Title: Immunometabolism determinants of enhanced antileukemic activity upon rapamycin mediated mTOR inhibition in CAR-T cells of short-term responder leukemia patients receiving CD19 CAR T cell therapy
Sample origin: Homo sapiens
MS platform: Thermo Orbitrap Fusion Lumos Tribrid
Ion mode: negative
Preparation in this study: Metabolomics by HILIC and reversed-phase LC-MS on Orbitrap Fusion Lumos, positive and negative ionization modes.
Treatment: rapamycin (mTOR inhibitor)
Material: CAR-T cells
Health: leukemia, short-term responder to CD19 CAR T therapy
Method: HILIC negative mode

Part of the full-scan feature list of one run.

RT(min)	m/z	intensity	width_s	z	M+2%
13.81	127.0013	1.1e5	25	-	-
13.82	240.8708	1.1e5	76	-	-
13.82	239.8713	4.9e4	69	-	-
13.82	242.8729	4.5e4	67	-	-
13.83	234.8722	7.3e4	75	-	-
13.85	292.9138	1.7e5	127	-	-
13.86	210.9100	2.8e5	105	-	-
13.86	87.0088	1.8e5	3	-	-
13.86	101.0244	1.8e5	3	-	-
13.86	96.9762	1.1e5	8	-	-
13.87	133.0143	2.4e5	4	-	-
13.87	132.8679	2.1e5	4	-	-
13.87	374.9166	5.2e4	90	-	-
13.89	94.9807	1.8e5	3	-	-
13.92	119.0170	1.5e5	69	-	-
13.92	131.0350	9.6e4	4	-	-
13.92	352.9281	6.0e4	71	-	-
13.93	132.8679	2.2e5	14	-	-
13.95	276.9405	1.3e5	124	-	-
13.95	220.9959	7.5e4	104	-	-
13.98	94.9807	1.8e5	9	-	-
13.98	96.9762	1.0e5	6	-	-
13.99	131.0350	9.5e4	39	-	-
14.00	254.9591	2.4e5	139	-	-
14.01	121.0295	2.2e5	31	-	-
14.01	374.9921	1.0e5	71	-	-
14.04	218.0064	2.2e5	106	1	-
14.04	101.0245	1.9e5	14	-	-
14.04	390.9648	1.2e5	77	-	-
14.06	368.8997	8.0e4	80	-	-
14.07	87.0088	1.9e5	3	-	-
14.09	121.0444	1.1e5	2	-	-
14.10	208.9210	7.9e4	83	-	-
14.12	87.0088	1.8e5	4	-	-
14.13	94.9807	1.6e5	7	-	-
14.14	101.0244	1.9e5	9	-	-
14.14	96.9762	9.8e4	3	-	-
14.15	127.0013	9.3e4	8	-	-
14.16	230.9801	1.6e5	94	-	-
14.17	87.0088	1.9e5	2	-	-
14.17	121.0444	1.1e5	15	-	-
14.19	132.8679	1.7e5	4	-	-
14.20	382.8826	4.1e4	73	-	-
14.22	129.0557	2.0e5	38	-	-
14.24	94.9806	1.5e5	3	-	-
14.25	72.9931	1.2e5	9	-	-
14.26	87.0088	1.9e5	7	-	-
14.29	101.0244	1.7e5	2	-	-
14.29	132.8678	1.6e5	4	-	-
14.30	94.9806	1.4e5	4	-	-
14.31	233.9785	1.7e5	89	-	-
14.32	87.0088	1.8e5	3	-	-
14.34	85.0044	2.9e5	17	-	-
14.36	132.8678	1.9e5	2	-	-
14.37	240.9696	1.8e5	37	-	-
14.37	244.9653	6.8e4	36	-	-
14.40	101.0244	2.0e5	8	-	-
14.40	94.9806	1.5e5	3	-	-
14.40	96.9762	1.1e5	5	-	-
14.41	242.9664	1.0e5	40	-	-
14.42	133.0143	1.2e5	36	-	-
14.45	132.8679	2.1e5	6	-	-
14.48	94.9806	1.5e5	6	-	-
14.48	90.0278	4.7e4	187	-	-
14.49	72.9931	1.3e5	9	-	-
14.50	96.9762	1.1e5	6	-	-
14.50	132.8678	2.1e5	2	-	-
14.53	132.8678	2.2e5	4	-	-
14.56	72.9931	1.1e5	3	-	-
14.58	87.0088	2.0e5	13	-	-
14.59	101.0244	2.0e5	10	-	-
14.59	94.9806	1.4e5	7	-	-
14.60	121.0444	1.2e5	38	-	-
14.62	127.0013	1.1e5	27	-	-
14.63	101.0244	2.0e5	9	-	-
14.63	87.0088	1.9e5	3	-	-
14.64	72.9931	1.2e5	5	-	-
14.66	87.0088	1.9e5	4	-	-
14.67	94.9806	1.4e5	3	-	-
14.69	143.0714	1.4e5	245	1	-
14.70	132.8679	2.7e5	11	-	-
14.71	127.0013	1.1e5	5	-	-
14.73	94.9806	1.4e5	3	-	-
14.75	96.9761	1.3e5	2	-	-
14.77	101.0244	2.1e5	2	-	-
14.78	256.2364	7.1e4	257	-	-
14.78	132.8678	2.5e5	3	-	-
14.78	138.0197	1.3e5	153	1	-
14.79	314.9787	1.3e5	82	1	-
14.79	127.0013	1.2e5	16	-	-
14.79	339.2000	9.1e4	54	1	-
14.80	141.0216	6.5e4	6	-	-
14.80	217.0140	4.5e4	7	-	-
14.81	94.9806	1.5e5	11	-	-
14.81	171.1027	1.3e5	250	1	-
14.81	99.0088	4.2e4	35	-	-
14.83	132.8678	2.6e5	4	-	-
14.83	134.8653	2.0e5	137	-	-
14.83	136.8629	8.4e4	43	-	-
14.83	122.0248	6.9e4	119	-	-
14.83	185.1184	6.0e4	215	-	-
14.83	247.9563	5.4e4	61	-	-
14.84	135.0452	4.3e4	127	-	-
14.87	299.0062	2.2e5	80	-	-
14.87	286.8983	7.1e4	84	-	-
14.87	202.9874	5.5e4	100	-	-
14.88	96.9761	1.2e5	2	-	-
14.89	103.0401	9.9e4	153	-	-
14.90	117.0557	7.5e4	131	-	-
14.90	223.0200	6.8e4	122	-	-
14.90	294.1793	5.5e4	121	-	-
14.91	208.9346	3.1e5	39	-	-
14.91	129.0557	2.4e5	46	1	-
14.91	239.0597	8.4e4	36	-	-
14.91	292.9459	5.8e4	119	-	-
14.91	358.9439	4.2e4	89	-	-
14.92	87.0088	2.1e5	14	-	-
14.92	233.9243	5.2e4	122	-	-
14.92	227.2017	4.9e4	128	-	-
14.93	325.1844	1.8e5	55	-	-
14.93	234.9209	7.7e4	117	-	-
14.93	269.2122	5.0e4	81	1	-
14.93	312.1721	4.2e4	43	-	-
14.94	210.9313	1.6e5	39	-	-
14.94	270.9259	4.5e4	69	-	-
14.95	132.8679	2.7e5	7	-	-
14.95	98.9720	8.7e4	33	-	-
14.95	235.9535	6.8e4	38	-	-
14.95	116.9725	4.2e4	34	-	-
14.96	255.2330	4.2e5	256	-	-
14.96	232.9248	3.4e5	121	-	-
14.96	101.0244	2.0e5	2	-	-
14.96	311.1688	1.8e5	126	-	-
14.96	223.0283	7.8e4	33	-	-
14.96	297.1530	6.2e4	126	-	-
14.96	121.0295	2.6e5	55	-	-
14.96	94.9806	1.5e5	3	-	-
14.96	131.0350	9.4e4	20	-	-
14.97	96.9762	1.4e5	3	-	-
14.97	174.9540	1.1e5	119	-	-
14.97	165.0408	5.8e4	29	-	-
14.97	381.0093	5.6e4	71	-	-
14.98	75.0088	4.9e5	248	-	-
14.98	157.0870	1.3e5	154	-	-
14.98	131.0714	5.5e4	142	-	-
14.99	115.0401	3.7e5	97	-	-
14.99	101.0244	2.6e5	4	-	-
14.99	87.0088	2.4e5	8	-	-
14.99	124.0404	5.1e4	79	-	-
14.99	121.0777	4.9e4	106	-	-
15.01	291.9888	1.3e5	8	1	-
15.01	100.0040	1.0e5	3	-	-
15.02	134.0359	1.4e5	3	-	-
15.02	88.0040	9.6e4	8	-	-
15.02	110.0248	8.3e4	8	-	-
15.02	99.0088	4.6e4	11	-	-
15.03	132.0302	7.8e4	9	-	-
15.04	96.0091	2.3e5	9	-	-
15.04	93.0094	1.9e5	8	-	-
15.04	114.0197	1.8e5	8	1	-
15.04	99.0281	8.3e4	9	-	-
15.04	112.0040	5.2e4	15	-	-
15.04	115.0149	4.2e4	9	-	-
15.05	85.0043	4.3e5	8	1	-
15.05	117.0194	3.2e5	59	-	-
15.05	90.0197	8.7e4	8	-	-
15.07	97.0044	6.7e4	7	-	-
15.07	72.9931	2.9e5	8	-	-
15.07	208.9842	4.5e4	8	-	-
15.10	91.0302	4.0e5	8	-	-
15.10	92.0254	4.0e5	8	-	-
15.10	95.0251	3.8e5	8	1	-
15.10	107.0251	3.4e5	8	-	-
15.10	122.0360	3.0e5	8	-	-
15.10	99.0200	2.6e5	8	-	-
15.10	82.0299	2.6e5	8	1	30
15.10	111.0200	2.4e5	8	-	-
15.10	113.0357	2.3e5	8	-	-
15.10	125.0356	2.3e5	8	-	-
15.10	86.0248	2.3e5	8	-	-
15.10	136.0516	2.1e5	8	-	-
15.10	102.0197	1.9e5	9	-	-
15.10	148.0517	1.7e5	8	-	-
15.10	137.0356	1.7e5	8	1	-
15.10	116.0353	1.5e5	9	-	-
15.10	121.0407	1.5e5	8	-	-
15.10	110.0360	1.4e5	8	-	-
15.10	74.0247	1.1e5	8	-	-
15.10	130.0411	1.0e5	7	-	-
15.10	105.0459	9.3e4	8	-	-
15.10	120.0568	7.4e4	10	-	-
15.10	194.9465	6.9e4	6	-	-
15.10	154.0622	5.2e4	7	-	-
15.13	202.0788	5.5e4	2	-	-
15.15	85.0043	3.2e5	13	-	-
15.15	89.0244	2.2e5	13	-	-
15.15	88.0040	6.5e4	7	-	-
15.25	194.9465	1.0e5	12	-	-
15.25	176.9360	5.7e4	14	-	-
15.25	243.0062	5.5e4	13	-	-
